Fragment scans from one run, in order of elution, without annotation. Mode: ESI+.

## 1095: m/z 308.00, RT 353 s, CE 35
m/z 175.07|8 180.21|3 202.02|29 208.07|8 209.08|9 216.19|2 223.09|2 238.05|3 244.12|87 245.17|12 265.97|43 280.04|100

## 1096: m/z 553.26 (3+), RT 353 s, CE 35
m/z 451.43|22 457.12|26 533.94|27 538.20|22 542.15|46 575.32|33 575.94|26 621.88|28 632.04|65 676.41|44 690.46|100 701.46|23 732.98|33 747.05|22

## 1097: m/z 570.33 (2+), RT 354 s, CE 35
m/z 408.40|3 440.12|2 449.50|2 458.00|1 482.94|7 491.93|5 505.76|7 506.43|4 539.31|4 539.95|3 541.49|100 548.35|2 561.48|19

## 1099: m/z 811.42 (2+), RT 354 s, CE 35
m/z 666.51|13 680.25|49 680.96|15 722.74|13 728.13|6 736.78|100 737.45|30 788.52|23 793.59|11 1066.44|8 1164.54|9 1165.52|19 1166.50|6 1222.61|6

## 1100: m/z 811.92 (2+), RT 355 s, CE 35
m/z 666.15|8 667.01|11 680.20|27 680.93|44 723.11|14 736.65|32 737.44|100 788.77|19 794.15|11 1066.47|7 1165.49|14 1166.57|18 1222.59|5 1223.58|6

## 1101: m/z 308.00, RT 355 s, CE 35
m/z 174.98|9 180.19|2 202.02|26 208.09|8 209.13|11 216.09|2 223.06|3 238.05|3 244.08|95 245.07|13 266.04|49 279.96|100

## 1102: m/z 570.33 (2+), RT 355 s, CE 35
m/z 408.37|3 440.22|1 449.02|2 482.96|5 491.99|6 505.80|5 506.43|3 539.62|8 541.51|100 548.46|3 561.52|14 872.39|1

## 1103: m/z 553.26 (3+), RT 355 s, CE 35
m/z 456.99|17 489.27|19 529.62|18 532.44|19 538.29|18 541.72|54 575.40|40 621.92|20 631.75|43 632.46|28 676.45|49 690.44|100 701.36|18 733.10|25

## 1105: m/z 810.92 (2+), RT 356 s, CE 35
m/z 666.04|20 680.02|89 680.94|8 722.36|14 723.08|9 736.36|100 737.00|62 788.08|30 793.08|14 994.42|8 1065.47|12 1164.52|26 1165.55|15 1221.57|10

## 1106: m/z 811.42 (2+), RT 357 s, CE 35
m/z 666.14|19 680.12|79 680.94|13 722.64|20 728.11|7 736.30|75 736.99|100 788.11|29 793.20|9 1065.43|12 1164.49|21 1165.45|18 1221.56|8 1222.52|8

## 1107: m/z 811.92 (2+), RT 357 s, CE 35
m/z 666.14|7 666.96|10 680.16|22 680.80|39 681.47|11 723.43|11 737.13|100 738.07|21 788.88|23 794.14|12 1165.64|10 1166.58|11 1222.73|6 1223.47|6

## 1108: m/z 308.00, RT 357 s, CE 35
m/z 175.02|11 180.06|4 195.15|1 202.08|23 208.11|9 209.13|7 216.12|2 238.04|3 244.07|88 245.06|13 265.94|57 279.97|100

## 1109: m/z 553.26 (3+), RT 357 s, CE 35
m/z 451.34|30 457.02|34 538.45|30 541.53|37 542.34|24 575.27|36 621.95|38 631.93|100 676.32|38 677.38|28 681.67|24 690.31|95 690.92|83 733.11|30

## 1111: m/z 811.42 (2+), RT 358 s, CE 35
m/z 665.94|6 666.63|10 680.23|52 680.99|12 722.76|12 736.74|100 737.60|29 788.33|17 788.94|7 793.51|7 1066.51|6 1164.57|10 1165.53|16 1222.49|7

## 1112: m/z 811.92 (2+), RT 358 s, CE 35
m/z 666.96|14 680.18|29 680.91|41 723.19|21 736.74|45 737.46|100 788.81|20 789.54|7 794.06|12 1067.57|6 1164.49|7 1165.55|11 1166.59|17 1223.57|9

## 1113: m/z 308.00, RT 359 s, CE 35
m/z 106.19|1 175.10|9 180.20|3 202.12|29 208.08|7 209.18|10 216.04|2 223.05|2 238.07|3 244.11|92 245.19|12 266.05|48 279.97|100

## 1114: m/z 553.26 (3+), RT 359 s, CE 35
m/z 425.75|15 457.05|20 481.47|18 527.08|19 529.68|17 533.76|30 538.26|16 541.97|14 575.58|20 621.84|27 632.08|61 676.79|26 690.60|100 702.05|16

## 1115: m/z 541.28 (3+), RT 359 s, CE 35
m/z 404.97|1 456.25|2 491.32|12 497.84|5 509.65|8 524.51|1 525.60|6 529.29|1 582.67|2 626.28|1 679.81|5 680.60|2 736.53|100 737.40|3

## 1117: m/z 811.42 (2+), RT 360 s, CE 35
m/z 666.27|12 680.21|67 680.99|16 722.77|18 728.00|8 736.77|100 737.46|32 788.45|23 794.00|9 1066.48|9 1164.47|12 1165.49|21 1166.48|8 1222.53|8

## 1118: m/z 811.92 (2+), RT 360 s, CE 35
m/z 666.12|6 666.97|12 680.13|29 680.92|47 722.83|8 723.57|9 736.70|40 737.43|100 788.92|29 794.41|10 1067.49|6 1165.53|12 1166.54|15 1223.57|6

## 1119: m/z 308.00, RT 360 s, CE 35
m/z 175.05|9 180.10|3 202.08|28 208.11|7 209.19|10 216.06|2 223.05|2 238.07|3 244.03|86 245.14|11 266.01|52 280.01|100

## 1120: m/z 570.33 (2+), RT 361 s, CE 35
m/z 408.48|2 440.18|2 448.84|2 449.74|1 483.00|6 491.92|5 506.00|7 539.65|8 541.49|100 548.38|2 561.48|12

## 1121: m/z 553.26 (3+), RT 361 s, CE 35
m/z 425.82|28 451.59|33 472.29|22 489.70|18 504.78|21 533.61|49 575.51|35 632.11|51 664.40|17 676.94|26 681.70|41 690.49|100 701.81|20 732.99|25

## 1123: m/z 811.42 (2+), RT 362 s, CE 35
m/z 666.10|14 680.11|49 680.89|6 722.60|13 727.66|5 736.61|100 737.41|13 788.07|17 793.57|8 1065.49|7 1066.46|4 1164.52|16 1165.52|11 1221.54|6

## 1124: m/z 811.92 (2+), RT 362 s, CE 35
m/z 666.06|7 666.80|11 680.18|24 680.92|41 722.71|7 723.55|12 736.68|34 737.44|100 788.90|29 793.83|8 1067.50|7 1164.68|7 1165.50|12 1166.49|16

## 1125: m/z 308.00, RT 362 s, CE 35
m/z 175.09|11 180.20|3 201.99|30 208.09|9 209.05|9 216.02|3 223.06|2 237.96|2 244.07|86 245.05|14 266.01|52 280.01|100

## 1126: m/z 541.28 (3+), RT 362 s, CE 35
m/z 404.67|1 456.13|1 474.69|1 491.37|9 497.88|6 509.68|8 525.56|5 582.55|1 626.34|2 679.72|3 680.37|2 736.50|100 737.36|3 808.26|1

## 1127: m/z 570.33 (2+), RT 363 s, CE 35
m/z 408.28|2 440.12|2 440.92|1 449.09|2 483.08|5 492.00|5 505.72|6 506.38|3 539.35|4 539.97|2 541.47|100 548.40|3 561.47|12 872.40|1

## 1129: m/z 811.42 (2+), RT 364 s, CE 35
m/z 666.13|13 680.14|53 680.99|7 722.33|7 723.01|9 736.62|100 737.43|17 788.14|16 793.20|8 1065.48|5 1164.55|16 1165.52|12 1221.53|6 1222.56|6

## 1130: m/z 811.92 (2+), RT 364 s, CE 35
m/z 666.23|9 667.03|11 680.14|26 680.93|46 723.51|13 736.31|13 737.21|100 737.91|17 788.89|23 794.16|11 1164.48|6 1165.50|12 1166.53|14 1223.54|7

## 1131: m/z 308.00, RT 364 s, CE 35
m/z 106.02|1 166.19|1 175.11|8 180.06|4 201.98|23 208.15|10 209.18|6 216.16|2 223.08|3 238.10|3 244.04|74 245.12|12 265.96|45 280.01|100

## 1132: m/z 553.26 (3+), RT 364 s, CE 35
m/z 425.81|19 457.21|22 533.49|20 541.49|16 542.21|24 575.35|32 622.51|21 631.73|39 632.47|24 676.29|16 681.94|17 690.48|100 691.37|17 701.53|20

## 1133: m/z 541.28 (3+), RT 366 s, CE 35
m/z 456.20|2 482.04|2 491.32|14 497.75|3 498.38|1 509.64|8 525.66|5 582.94|2 626.22|2 679.96|5 736.51|100 808.26|1

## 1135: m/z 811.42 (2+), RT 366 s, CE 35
m/z 666.37|10 680.19|56 680.94|15 722.76|13 723.56|4 736.77|100 737.45|29 788.44|24 793.54|8 1066.53|7 1164.49|9 1165.45|17 1166.54|6 1222.55|8

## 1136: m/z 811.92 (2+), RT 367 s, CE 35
m/z 666.94|15 680.13|22 680.92|46 722.74|5 723.51|12 736.66|26 737.47|100 788.93|26 793.90|7 794.64|8 1066.42|6 1165.49|9 1166.50|12 1223.58|7

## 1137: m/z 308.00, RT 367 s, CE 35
m/z 175.02|9 180.17|4 202.10|27 208.06|7 209.15|8 216.13|2 223.07|3 237.99|3 244.06|80 245.06|12 265.99|46 280.03|100

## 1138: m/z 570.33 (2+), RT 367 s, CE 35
m/z 408.45|2 440.21|2 449.09|2 482.78|5 483.41|2 492.02|6 505.76|5 506.42|3 539.33|5 539.96|2 541.49|100 548.46|2 561.47|13 872.49|1

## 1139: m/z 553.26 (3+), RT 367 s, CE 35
m/z 456.95|42 468.17|27 533.37|35 538.50|39 541.93|74 547.53|26 575.36|75 622.03|44 631.21|24 632.00|89 676.62|35 690.33|92 690.99|100 732.67|27

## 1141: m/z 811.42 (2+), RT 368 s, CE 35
m/z 666.09|18 679.75|26 680.48|51 722.69|20 736.25|46 736.99|100 788.21|20 793.24|8 793.95|7 1065.47|8 1164.48|18 1165.47|15 1221.52|8 1222.56|8

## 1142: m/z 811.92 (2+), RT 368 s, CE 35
m/z 666.13|5 666.91|12 680.53|61 681.38|12 723.54|12 736.71|32 737.40|100 788.95|29 793.91|10 1067.43|6 1164.53|6 1165.51|10 1166.49|15 1223.47|6

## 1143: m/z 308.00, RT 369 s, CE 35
m/z 175.05|8 180.14|4 202.08|28 208.14|6 209.14|7 216.25|2 223.03|2 238.02|3 244.11|82 245.17|10 265.99|49 280.01|100

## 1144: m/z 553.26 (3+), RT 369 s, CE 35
m/z 457.17|26 460.73|32 527.69|42 529.88|29 538.53|33 575.45|57 622.13|52 631.94|60 676.62|44 681.71|38 690.27|100 690.97|81 701.59|48 747.19|44

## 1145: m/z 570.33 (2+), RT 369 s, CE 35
m/z 408.26|2 448.94|3 482.80|3 491.76|4 492.42|2 505.77|4 506.42|2 539.35|3 539.98|4 541.51|100 548.22|2 561.29|8 561.92|4 872.46|1

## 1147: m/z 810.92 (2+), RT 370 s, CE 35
m/z 533.36|8 665.76|8 666.49|13 679.81|48 680.42|35 722.49|21 736.36|100 737.10|56 788.14|20 793.17|8 1065.51|10 1164.53|25 1165.52|18 1221.56|12

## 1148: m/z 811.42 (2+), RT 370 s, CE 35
m/z 666.64|11 680.25|37 680.94|11 722.71|13 723.58|6 736.85|100 737.91|5 788.49|17 793.56|10 801.97|8 1066.50|7 1164.50|7 1165.51|15 1222.59|8

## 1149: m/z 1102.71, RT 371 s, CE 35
m/z 368.22|8 665.15|64 666.42|100 697.21|21 956.32|20 971.69|36 1043.49|42 1084.64|34

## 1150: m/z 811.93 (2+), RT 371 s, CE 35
m/z 666.86|18 680.47|71 681.30|20 722.87|9 723.51|23 728.68|8 736.81|47 737.50|100 788.93|23 794.18|10 1067.35|10 1164.63|8 1165.50|26 1166.52|11

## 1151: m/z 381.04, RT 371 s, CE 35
m/z 219.06|4 290.76|4 312.08|33 313.07|100 322.22|3 364.18|6 367.21|1

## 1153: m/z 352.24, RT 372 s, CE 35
m/z 118.29|3 235.11|100

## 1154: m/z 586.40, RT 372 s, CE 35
m/z 235.03|12 339.28|2 351.26|2 351.93|39 395.66|1 468.28|9 468.92|100 512.40|1

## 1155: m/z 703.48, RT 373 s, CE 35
m/z 585.67|100

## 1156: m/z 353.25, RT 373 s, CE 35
m/z 118.09|2 119.28|3 235.11|55 236.19|100 293.23|1

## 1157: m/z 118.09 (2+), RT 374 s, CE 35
m/z 58.27|80 59.36|100 118.21|5

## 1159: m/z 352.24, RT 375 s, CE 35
m/z 118.24|4 235.10|100

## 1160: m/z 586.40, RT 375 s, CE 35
m/z 235.31|14 241.37|1 246.35|2 316.96|1 350.92|3 351.59|57 352.24|23 415.45|3 468.30|22 468.91|100 469.60|1 488.27|2 567.36|5 568.40|1

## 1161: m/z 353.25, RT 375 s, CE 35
m/z 118.29|5 119.23|2 235.13|62 236.14|100 236.81|1

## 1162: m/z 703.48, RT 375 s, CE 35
m/z 372.08|18 481.70|11 585.80|53 614.29|100

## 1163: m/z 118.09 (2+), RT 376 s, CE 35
m/z 58.31|47 59.34|100 102.14|1 118.17|8

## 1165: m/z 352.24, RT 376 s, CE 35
m/z 118.27|3 235.10|100

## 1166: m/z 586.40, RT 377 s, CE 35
m/z 224.45|2 235.16|10 310.32|16 351.84|55 352.46|2 398.43|6 422.92|8 468.39|28 469.01|100 488.26|19 568.44|10

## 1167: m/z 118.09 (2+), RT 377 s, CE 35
m/z 58.31|67 59.34|100 102.35|3 118.16|19

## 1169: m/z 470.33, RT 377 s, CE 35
m/z 156.11|5 217.52|3 235.05|25 236.19|34 308.07|3 336.90|2 340.55|3 351.22|5 351.98|44 352.87|100 353.51|2 375.70|2 406.90|7 452.11|21

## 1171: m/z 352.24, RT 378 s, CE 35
m/z 118.24|2 235.22|100 261.99|2 306.04|12 334.39|2

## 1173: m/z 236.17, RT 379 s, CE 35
m/z 86.30|22 87.34|2 118.25|100 119.24|71 132.17|5 133.27|5 218.16|2

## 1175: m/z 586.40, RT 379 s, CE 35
m/z 212.11|65 215.20|30 286.14|30 288.30|37 302.00|51 363.63|82 378.15|37 406.71|100 458.09|47 462.55|28 485.87|41 487.55|31 512.09|32 549.76|27

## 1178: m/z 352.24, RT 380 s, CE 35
m/z 155.38|50 180.31|23 220.15|78 223.37|31 235.22|49 262.08|100 282.25|56 283.34|65 287.79|44 288.92|20 291.97|20 306.13|42 307.86|69 334.27|38

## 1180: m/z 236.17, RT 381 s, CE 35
m/z 86.25|77 87.25|10 118.19|100 119.23|53 132.23|6 133.25|4 176.10|1 179.17|1 218.16|1

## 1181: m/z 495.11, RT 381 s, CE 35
m/z 273.22|35 314.57|47 332.06|100 333.06|89 340.38|92 356.17|37 357.13|26 376.19|35 387.14|21 405.22|70 418.29|33 434.45|26 476.24|24 478.46|53

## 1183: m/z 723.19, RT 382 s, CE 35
m/z 378.19|12 380.89|37 440.71|100 497.96|5 500.88|12 560.94|22

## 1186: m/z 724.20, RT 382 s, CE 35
m/z 677.78|100

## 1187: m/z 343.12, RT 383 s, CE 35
m/z 130.37|5 162.94|5 180.21|7 181.18|10 260.00|4 287.27|6 290.26|10 299.40|4 306.79|6 315.10|14 324.33|41 325.00|100 325.96|27 328.07|8

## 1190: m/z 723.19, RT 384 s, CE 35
m/z 381.15|41 561.31|100 680.68|40

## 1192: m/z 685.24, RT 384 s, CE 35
m/z 324.85|49 342.68|45 428.98|100 613.21|62

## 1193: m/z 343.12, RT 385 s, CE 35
m/z 163.04|8 164.00|6 180.18|23 181.13|6 224.24|10 259.47|10 270.80|6 288.79|27 289.83|52 297.19|7 315.01|7 324.90|100 326.00|70 328.04|16

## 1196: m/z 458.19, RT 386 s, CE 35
m/z 134.27|41 179.15|69 200.43|17 277.62|100 295.83|33

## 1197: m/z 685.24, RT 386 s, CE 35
m/z 288.38|66 476.35|100

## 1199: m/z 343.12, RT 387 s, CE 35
m/z 145.06|3 162.87|7 164.08|4 180.18|11 247.14|3 258.64|5 259.87|5 272.03|6 287.71|4 288.86|29 289.95|23 324.03|3 324.90|100 326.02|37

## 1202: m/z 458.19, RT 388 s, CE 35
m/z 134.30|32 168.03|35 277.69|69 288.74|21 306.13|44 342.99|100 412.70|60 439.82|66

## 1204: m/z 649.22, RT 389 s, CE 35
m/z 288.51|30 324.65|100 325.32|34 486.47|25 603.17|8

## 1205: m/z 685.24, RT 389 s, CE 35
m/z 326.01|92 429.27|100

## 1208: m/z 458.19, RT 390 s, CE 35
m/z 277.91|37 295.01|87 295.84|81 325.28|32 353.23|100 412.35|87 441.13|89

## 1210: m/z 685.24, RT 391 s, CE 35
m/z 258.81|85 269.08|100

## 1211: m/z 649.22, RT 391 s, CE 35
m/z 270.95|39 289.60|47 324.30|37 325.04|100 612.99|48

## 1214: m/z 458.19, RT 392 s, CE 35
m/z 134.11|73 223.36|19 258.54|39 296.11|37 325.02|31 412.09|39 425.43|53 426.08|42 429.03|100 440.24|43 441.30|97

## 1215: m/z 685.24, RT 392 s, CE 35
m/z 325.09|75 342.16|59 436.11|17 505.77|100

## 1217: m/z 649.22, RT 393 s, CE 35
m/z 252.94|20 269.05|29 324.74|100 487.01|24 592.99|31 594.29|12

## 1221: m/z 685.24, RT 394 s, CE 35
m/z 324.96|100

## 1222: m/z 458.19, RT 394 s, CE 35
m/z 145.20|11 169.38|20 258.67|10 295.69|8 307.09|53 338.67|20 384.21|13 393.46|54 414.30|19 421.86|24 439.33|100 440.24|54

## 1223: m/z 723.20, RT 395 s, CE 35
m/z 441.03|57 561.16|100

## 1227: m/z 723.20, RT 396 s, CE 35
m/z 219.25|39 381.08|14 440.96|100 552.57|41 686.10|74

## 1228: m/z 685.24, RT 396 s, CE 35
m/z 271.87|28 281.09|100 324.98|86 343.73|28 429.12|73 621.26|47 639.32|40

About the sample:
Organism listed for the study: Spinacia oleracea
MS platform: LTQ-FT (Thermo Fisher Scientific)
Sample: tissue: leaf; cultivar: Wasesaradaakari; organism: Spinacia oleracea
Title: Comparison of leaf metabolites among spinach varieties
